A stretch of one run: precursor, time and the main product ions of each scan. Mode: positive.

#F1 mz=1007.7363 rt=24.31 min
# mass  Relative intensity
1007.737  100
727.497  1
725.480  1

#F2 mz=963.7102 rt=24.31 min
# mass  Relative intensity
963.710  100

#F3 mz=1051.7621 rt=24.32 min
# mass  Relative intensity
1051.761  100
771.519  2
769.507  2
772.525  1
770.508  1
841.525  1

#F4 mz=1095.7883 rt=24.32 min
# mass  Relative intensity
1095.788  100
815.548  3
813.530  2
814.536  1
816.549  1
887.567  1
885.559  1
533.292  1

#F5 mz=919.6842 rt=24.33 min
# mass  Relative intensity
919.683  100
917.653  4

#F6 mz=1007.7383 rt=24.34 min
# mass  Relative intensity
1007.737  100
727.495  1
725.480  1
799.520  1

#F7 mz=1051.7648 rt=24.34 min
# mass  Relative intensity
1051.763  100
771.521  2
769.508  1
770.511  1
772.526  1
843.545  1
841.527  1
489.267  1

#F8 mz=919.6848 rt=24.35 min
# mass  Relative intensity
919.685  100
917.660  1

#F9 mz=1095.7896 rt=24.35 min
# mass  Relative intensity
1095.788  100
815.548  3
813.534  3
814.536  1
816.550  1
885.558  1
533.291  1
901.583  1

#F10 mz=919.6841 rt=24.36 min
# mass  Relative intensity
919.683  100

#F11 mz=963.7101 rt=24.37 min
# mass  Relative intensity
963.710  100

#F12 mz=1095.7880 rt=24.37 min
# mass  Relative intensity
1095.788  100
815.549  4
813.533  3
816.547  2
814.536  1
885.556  1
887.566  1

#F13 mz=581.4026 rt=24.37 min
# mass  Relative intensity
581.402  100
580.422  3
580.924  2

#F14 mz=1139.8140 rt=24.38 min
# mass  Relative intensity
1139.814  100
859.576  4
857.557  3
858.568  2
860.579  2

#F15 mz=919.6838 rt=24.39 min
# mass  Relative intensity
919.684  100

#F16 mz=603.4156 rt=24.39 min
# mass  Relative intensity
603.416  100
602.437  2
602.936  1

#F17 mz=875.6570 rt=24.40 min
# mass  Relative intensity
875.658  100
226.952  1

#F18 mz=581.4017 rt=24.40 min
# mass  Relative intensity
581.402  100
580.424  4
580.925  3

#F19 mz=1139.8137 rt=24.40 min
# mass  Relative intensity
1139.814  100
859.574  5
857.560  4
860.578  2
858.562  2

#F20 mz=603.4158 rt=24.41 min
# mass  Relative intensity
603.415  100
309.279  1

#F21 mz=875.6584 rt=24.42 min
# mass  Relative intensity
875.658  100
226.952  1

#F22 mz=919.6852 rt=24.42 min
# mass  Relative intensity
919.684  100

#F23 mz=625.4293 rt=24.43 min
# mass  Relative intensity
625.429  100
590.409  1
590.910  1
622.929  1

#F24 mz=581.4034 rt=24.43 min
# mass  Relative intensity
581.403  100
580.424  9
580.925  6

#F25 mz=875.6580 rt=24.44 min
# mass  Relative intensity
875.658  100
226.952  1

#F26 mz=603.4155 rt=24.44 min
# mass  Relative intensity
603.416  100
602.435  2
602.937  1

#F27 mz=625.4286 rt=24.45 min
# mass  Relative intensity
625.429  100
624.449  3
624.952  2

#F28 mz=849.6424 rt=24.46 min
# mass  Relative intensity
849.643  100
625.427  2
226.953  2

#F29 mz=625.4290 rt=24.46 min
# mass  Relative intensity
625.429  100
309.280  1

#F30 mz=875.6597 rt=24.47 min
# mass  Relative intensity
875.659  100
226.953  1
90.977  1

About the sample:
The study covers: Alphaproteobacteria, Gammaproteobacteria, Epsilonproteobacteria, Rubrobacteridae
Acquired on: maXis
Study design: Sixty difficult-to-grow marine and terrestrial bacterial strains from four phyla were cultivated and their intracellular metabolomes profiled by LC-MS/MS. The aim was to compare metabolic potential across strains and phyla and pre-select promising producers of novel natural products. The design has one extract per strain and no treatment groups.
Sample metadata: extract: acetone extract of biomass; material: bacterial cells; method: C18 reversed phase, positive ESI, maXis QToF
Data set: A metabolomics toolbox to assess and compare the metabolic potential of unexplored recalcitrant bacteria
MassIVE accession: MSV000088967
